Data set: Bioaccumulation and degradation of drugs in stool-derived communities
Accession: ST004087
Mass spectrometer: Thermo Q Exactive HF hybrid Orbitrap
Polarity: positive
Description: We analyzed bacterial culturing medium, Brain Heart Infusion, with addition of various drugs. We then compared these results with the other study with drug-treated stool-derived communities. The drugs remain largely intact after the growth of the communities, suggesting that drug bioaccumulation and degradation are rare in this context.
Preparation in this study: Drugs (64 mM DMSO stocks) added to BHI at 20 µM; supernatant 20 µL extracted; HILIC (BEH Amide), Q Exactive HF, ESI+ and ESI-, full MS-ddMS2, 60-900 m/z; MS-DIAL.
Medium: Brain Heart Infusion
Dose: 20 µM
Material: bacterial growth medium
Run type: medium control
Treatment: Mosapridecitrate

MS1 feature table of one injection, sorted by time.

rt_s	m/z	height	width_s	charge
145	62.0606	3.7e6	2	-
145	70.0656	2.9e6	2	-
145	673.2957	2.4e6	4	-
145	614.3061	1.8e6	4	-
145	405.2709	1.6e6	2	-
146	292.1655	4.3e6	2	-
146	326.1479	3.7e6	3	-
146	64.0381	1.1e6	4	-
146	399.2606	8.0e5	2	-
146	208.1810	4.2e6	2	-
146	805.3914	2.7e6	2	-
146	243.1089	2.3e6	1	-
146	300.1920	2.0e6	4	-
146	510.3290	1.7e6	2	-
146	876.4010	1.3e6	2	-
146	366.2029	1.3e6	2	-
146	378.2145	9.6e5	3	-
146	383.2293	8.8e5	2	-
146	134.0353	4.0e6	2	-
146	135.0277	3.7e6	3	-
146	747.3382	3.3e6	2	1
146	276.1345	2.5e6	2	-
146	224.1394	2.2e6	2	-
146	146.0813	2.1e6	2	-
146	518.2644	2.1e6	2	-
146	389.2399	1.6e6	2	-
146	450.2448	1.4e6	3	-
146	61.0113	1.3e6	2	-
146	610.3564	1.1e6	2	-
146	145.0973	1.1e6	2	-
146	102.1280	1.0e6	5	-
146	157.1022	9.5e5	2	-
146	235.1192	6.6e5	3	-
146	275.1031	4.3e5	2	-
147	279.1341	4.6e6	4	1
147	242.1136	2.3e6	3	-
147	553.3349	2.2e6	4	1
147	417.2134	2.0e6	2	-
147	87.0267	1.5e6	2	-
147	320.1622	1.5e6	2	-
147	814.4568	1.5e6	2	-
147	254.1613	1.4e6	3	-
147	429.2709	1.2e6	4	-
147	373.2448	1.2e6	4	-
147	401.2877	1.1e6	2	-
147	357.1771	1.1e6	4	-
147	141.0821	1.1e6	2	-
147	415.2556	8.7e5	4	-
147	473.2983	7.8e5	2	-
147	364.1891	7.2e5	2	-
147	736.4298	7.0e5	2	2
147	442.2667	6.5e5	2	-
147	166.0534	6.0e5	2	-
147	423.2013	5.8e5	2	-
147	134.0314	5.5e5	2	-
147	674.3526	5.5e5	3	-
147	304.1507	4.5e5	2	-
147	675.4198	4.0e5	2	-
147	370.1743	3.9e5	3	-
147	195.1607	2.6e6	2	-
147	796.3647	2.1e6	2	1
147	306.1471	1.5e6	2	-
147	126.1028	1.0e6	2	-
147	795.4245	8.8e5	2	-
147	217.1184	8.2e5	2	-
147	382.2452	6.9e5	2	-
147	444.2822	5.2e5	2	-
147	84.2664	4.5e5	2	-
147	368.2294	4.2e5	3	-
147	272.1971	4.0e5	2	-
147	203.0818	3.8e5	2	-
148	267.1341	4.7e6	2	1
148	221.0922	1.7e6	2	-
148	155.0816	1.4e6	2	-
148	326.7051	7.2e5	2	-
148	254.1137	6.3e5	2	-
148	391.2086	6.1e5	2	-
148	377.1919	5.2e5	3	-
148	350.1734	4.0e5	2	-
148	185.0922	3.9e5	2	-
148	189.0872	3.9e5	2	-
148	72.4882	2.6e6	2	-
148	652.9048	1.9e6	2	-
148	270.1562	1.8e6	3	-
148	274.1763	1.7e6	2	-
148	157.0973	1.5e6	2	-
148	72.4895	1.4e6	2	-
148	357.2133	1.2e6	3	-
148	163.0980	1.1e6	2	-
148	470.2977	1.0e6	3	1
148	263.1716	9.9e5	2	-
148	359.2291	8.3e5	3	-
148	163.1023	7.8e5	2	-
148	201.1237	7.5e5	2	-
148	72.5997	7.3e5	2	-
148	198.1238	5.6e5	2	-
148	288.6790	4.3e5	2	-
148	440.2508	4.2e5	2	-
148	72.6010	4.2e5	2	-
148	797.4827	3.6e5	2	-
148	163.3490	3.6e5	2	-
148	132.1081	3.4e5	3	-
149	378.2026	3.8e6	3	1
149	286.1763	3.7e6	3	1
149	411.2604	3.3e6	3	1
149	86.0605	2.0e6	3	-
149	330.2027	1.9e6	2	1
149	472.2766	1.7e6	3	1
149	546.2928	1.5e6	2	1
149	449.2397	1.3e6	2	-
149	103.0869	1.2e6	2	-
149	289.1395	1.1e6	2	-
149	84.0812	1.1e6	5	-
149	365.1921	1.1e6	3	-
149	698.4094	9.9e5	3	1
149	158.0813	7.8e5	3	-
149	218.1024	7.2e5	3	-
149	176.0918	5.2e5	4	-
149	118.5974	4.7e5	2	-
149	229.1185	4.5e5	2	-
149	525.3038	4.4e5	2	-
149	244.1295	4.2e5	2	-
149	182.9853	4.2e5	3	-
149	385.2083	4.2e5	2	-
149	316.1506	4.0e5	3	-
149	397.2450	4.0e5	3	-
149	147.0896	3.9e5	2	-
149	226.0822	3.4e5	3	-
149	780.3908	3.3e6	2	1
149	659.3403	3.2e6	3	1
149	181.0972	2.8e6	2	-
149	130.0864	2.6e6	2	-
149	187.1078	1.7e6	2	-
149	245.1246	1.6e6	3	-
149	245.1499	1.3e6	2	-
149	262.1188	1.2e6	2	-
149	367.1499	1.1e6	2	-
149	141.0659	1.1e6	2	-
149	354.2003	9.5e5	4	-
149	74.9306	7.2e5	1	-
149	156.0769	6.0e5	2	-
149	620.2722	5.8e5	2	-
149	446.2611	4.1e5	2	-
149	312.1916	3.5e5	2	-
149	238.1076	3.3e5	2	-
149	686.3990	3.0e6	3	1
149	696.3671	2.3e6	1	-
149	245.1609	2.1e6	2	-
149	681.3224	1.3e6	4	-
149	89.0714	1.0e6	2	-
149	328.1393	9.9e5	4	-
149	122.0636	9.8e5	2	-
149	310.1740	8.8e5	2	-
149	183.1129	7.9e5	3	-
149	224.1758	7.1e5	2	-
149	105.0372	5.4e5	3	-
149	588.3036	3.6e5	2	-
150	225.1212	2.7e6	5	1
150	551.2999	1.5e6	2	2
150	222.1214	1.1e6	2	-
150	562.2906	9.6e5	2	-
150	181.0584	8.8e5	1	-
150	134.1127	7.8e5	2	-
150	194.0224	5.2e5	2	-
150	709.3836	4.7e5	2	-
150	243.1341	1.7e6	4	1
150	247.1032	1.6e6	4	-
150	730.3625	1.2e6	3	-
150	573.2820	1.1e6	3	2
150	641.2705	8.4e5	3	2
150	245.0898	6.3e5	3	-
151	124.0871	1.2e6	4	-
151	259.1033	7.4e5	3	-
151	770.8514	7.1e5	3	-
151	201.0871	6.4e5	2	-
151	165.0135	6.4e5	4	-
151	675.2631	4.9e5	2	2
151	798.3503	4.7e5	2	-
151	335.0594	4.6e5	2	-
151	245.0511	3.0e6	2	-
151	313.0384	2.2e6	2	-
151	381.0259	1.5e6	2	-
151	547.2490	1.2e6	3	1
151	702.8640	1.2e6	2	-
151	525.2673	1.1e6	4	1
151	607.2754	1.1e6	3	2
151	267.0718	7.2e5	2	-
151	838.8394	6.2e5	3	-
151	569.2308	5.9e5	2	-
151	383.0781	5.8e5	3	-
151	215.1269	5.7e5	2	-
151	773.9369	5.1e5	2	-
151	449.0133	5.0e5	2	-
151	709.2572	4.1e5	2	-
151	327.0905	4.0e5	3	-
151	725.2862	3.8e5	2	-
151	498.9017	4.2e6	3	-
151	362.0201	4.1e6	2	1
151	86.0604	3.9e6	2	-
151	501.9877	3.5e6	2	-
151	87.0444	2.8e6	1	-
151	294.0325	2.5e6	2	1
151	566.8890	2.5e6	3	1
151	185.1149	2.5e6	4	1
151	634.8764	1.7e6	3	-
151	569.9752	1.6e6	2	-
151	236.0717	1.6e6	4	1
151	176.0659	1.6e6	3	-
151	136.0758	1.2e6	3	-
151	165.0547	1.2e6	3	-
151	315.0905	1.1e6	4	-
151	430.0078	1.1e6	2	-
151	170.1005	1.1e6	2	-
151	637.9625	1.0e6	2	-
151	437.0862	1.0e6	2	-
151	573.0612	9.2e5	2	-
151	350.1213	9.0e5	3	-
151	301.1109	8.6e5	2	-
151	505.0737	7.6e5	2	-
151	705.9503	7.5e5	2	-
151	369.0987	7.3e5	2	-
151	132.0034	6.8e5	2	-
151	218.1517	6.3e5	4	-
151	236.1119	6.3e5	2	-
151	105.0426	6.1e5	4	-
151	497.9949	5.7e5	2	-
151	703.3040	5.4e5	3	1
151	203.0768	4.8e5	2	-
151	637.2183	4.7e5	2	-
151	312.0407	3.9e5	2	-
151	163.0473	3.4e5	2	-
151	123.0442	3.4e5	2	-
151	304.0594	3.3e5	4	-
152	146.1177	4.3e6	4	1
152	126.1367	3.0e6	3	-
152	523.2117	5.2e5	2	-
152	841.9229	3.3e5	2	-
152	117.0742	3.3e6	1	-
152	369.0624	1.4e6	2	-
152	399.2354	8.7e5	3	-
152	206.0401	7.5e5	3	-
152	80.1315	6.9e5	3	-
152	589.1469	5.9e5	2	-
152	274.0274	5.3e5	2	-
152	449.0499	4.0e5	2	-
152	591.1987	3.6e5	2	-
152	513.2323	3.6e5	3	-
153	301.0749	3.5e6	2	-
153	377.9764	2.5e6	2	-
153	433.2424	2.1e6	5	1
153	499.1776	2.1e6	3	1
153	497.2048	1.9e6	3	1
153	180.0744	1.6e6	2	-
153	277.1136	1.5e6	3	-
153	445.9638	1.5e6	2	-
153	216.0221	1.4e6	2	-
153	521.1599	1.2e6	3	-
153	376.1871	1.0e6	4	-
153	313.0747	8.6e5	2	-
153	345.1011	8.3e5	3	-
153	437.0499	8.1e5	2	-
153	519.1860	7.4e5	2	-
153	263.0980	6.9e5	3	-
153	340.1847	6.6e5	3	-
153	275.0616	6.4e5	2	-
153	296.1586	6.3e5	6	-
153	338.1190	6.0e5	3	-
153	381.0624	6.0e5	2	-
153	394.1586	5.4e5	3	-
153	581.9391	5.1e5	2	-
153	541.1679	5.1e5	2	-
153	398.1278	4.8e5	3	-
153	265.0594	4.3e5	2	-
153	424.2170	4.3e5	4	-
153	413.0883	3.8e5	3	-
153	148.0346	3.4e6	2	-
153	228.0221	2.8e6	2	-
153	296.0095	2.0e6	2	-
153	279.1341	1.5e6	4	-
153	513.9516	1.1e6	2	3
153	274.1762	8.3e5	4	-
153	491.2503	8.2e5	4	1
153	402.2349	7.8e5	6	-
153	330.1403	7.2e5	3	-
153	363.9971	5.7e5	2	-
153	356.1798	4.8e5	4	-
153	351.9970	4.5e5	2	-
153	304.1246	4.1e5	3	-
153	577.2269	3.4e5	4	-
153	475.2226	2.9e6	3	1
153	255.1318	1.7e6	4	-
153	209.0922	9.2e5	4	-
153	243.0777	7.1e5	3	-
153	173.0922	6.8e5	4	-
153	382.1953	6.6e5	4	-
153	299.0592	6.1e5	2	-
153	461.0135	5.9e5	2	-
153	402.1244	5.8e5	2	-
153	379.0466	5.8e5	2	-
153	215.0404	5.5e5	2	-
153	338.1693	5.0e5	4	-
153	150.9978	4.1e5	2	-
154	184.0945	3.4e6	3	-
154	325.0384	2.4e6	2	-
154	227.1027	2.3e6	3	1
154	221.0956	2.0e6	4	-
154	530.2338	2.0e6	3	1
154	311.0593	1.9e6	2	-
154	360.2131	1.7e6	3	-
154	84.0812	1.4e6	4	-
154	225.0347	1.4e6	3	-
154	272.1606	1.2e6	3	-
154	393.0258	1.1e6	2	-
154	249.0848	1.0e6	3	-
154	126.0221	9.7e5	2	-
154	380.1430	9.0e5	3	-
154	318.2026	8.9e5	3	-
154	271.0402	8.8e5	3	-
154	186.0874	8.4e5	4	-
154	555.2451	7.4e5	7	-
154	372.1769	7.4e5	3	-
154	523.2010	7.0e5	2	-
154	326.1694	7.0e5	6	-
154	384.1130	6.3e5	4	-
154	552.2158	6.3e5	2	-
154	324.0594	5.3e5	2	-
154	143.1180	5.2e5	4	-
154	169.9859	5.2e5	2	-
154	467.1753	4.6e5	4	-
154	374.2287	4.5e5	3	-
154	212.0920	4.0e5	3	-
154	252.0957	3.8e5	3	-
154	648.2628	3.4e5	2	-
154	344.1456	3.3e5	3	-
154	69.0340	3.7e6	3	-
154	354.0774	2.9e6	2	-
154	247.0804	2.7e6	4	-
154	167.0816	2.0e6	3	-
154	303.0566	1.7e6	2	-
154	358.1611	1.6e6	3	-
154	626.2803	1.6e6	3	1
154	501.2195	1.2e6	3	-
154	571.2724	1.2e6	2	-
154	418.1455	8.6e5	2	-
154	231.0976	8.0e5	3	-
154	593.2538	7.6e5	3	-
154	68.0500	7.6e5	3	-
154	80.0500	5.7e5	4	-
154	244.0929	5.7e5	3	-
154	318.1486	5.1e5	3	-
154	429.1983	4.4e5	2	-
154	197.0534	4.4e5	2	-
154	328.1506	4.2e5	2	-
154	115.7208	4.0e5	2	-
154	375.1878	4.0e5	2	-
154	264.1079	3.7e5	2	-
154	393.2111	3.4e5	3	-
155	288.1069	4.0e6	2	-
155	205.0684	2.5e6	2	-
155	316.1368	2.2e6	4	-
155	100.0760	2.1e6	4	-
155	199.1078	1.8e6	3	-
155	274.0911	1.6e6	2	-
155	277.0900	1.2e6	2	-
155	518.2462	8.4e5	3	-
155	536.2696	6.0e5	3	-
155	116.4220	4.8e5	2	-
155	204.1232	3.3e5	2	-
155	597.2883	3.3e5	3	-
155	225.0983	4.2e6	2	-
155	312.1533	2.6e6	2	-
155	371.2290	2.5e6	3	-
155	101.0601	2.2e6	3	-
155	365.1798	1.3e6	3	-
155	327.1166	1.2e6	2	-
155	445.1930	1.0e6	4	1
155	379.1955	1.0e6	2	-
155	245.1497	9.8e5	4	-
155	553.3341	9.6e5	3	-
155	628.3297	9.6e5	3	-
155	326.1823	8.5e5	3	-
155	153.0660	8.3e5	4	-
155	477.2376	7.5e5	2	-
155	650.3120	6.0e5	2	-
155	358.1974	5.1e5	5	-
155	439.2174	3.3e5	3	-
155	706.3741	4.0e6	2	1
155	282.1425	2.2e6	4	-
155	229.1184	2.1e6	3	-
155	130.0500	1.8e6	6	-
155	607.3062	1.7e6	2	-
155	354.1646	1.6e6	2	-
155	276.1444	1.6e6	2	-
155	325.1485	1.6e6	2	-
155	236.9980	1.5e6	2	-
155	330.1298	1.4e6	2	-
155	359.2290	1.3e6	2	-
155	378.1273	1.3e6	2	-
155	381.2111	1.1e6	2	-
155	132.0768	8.7e5	2	-
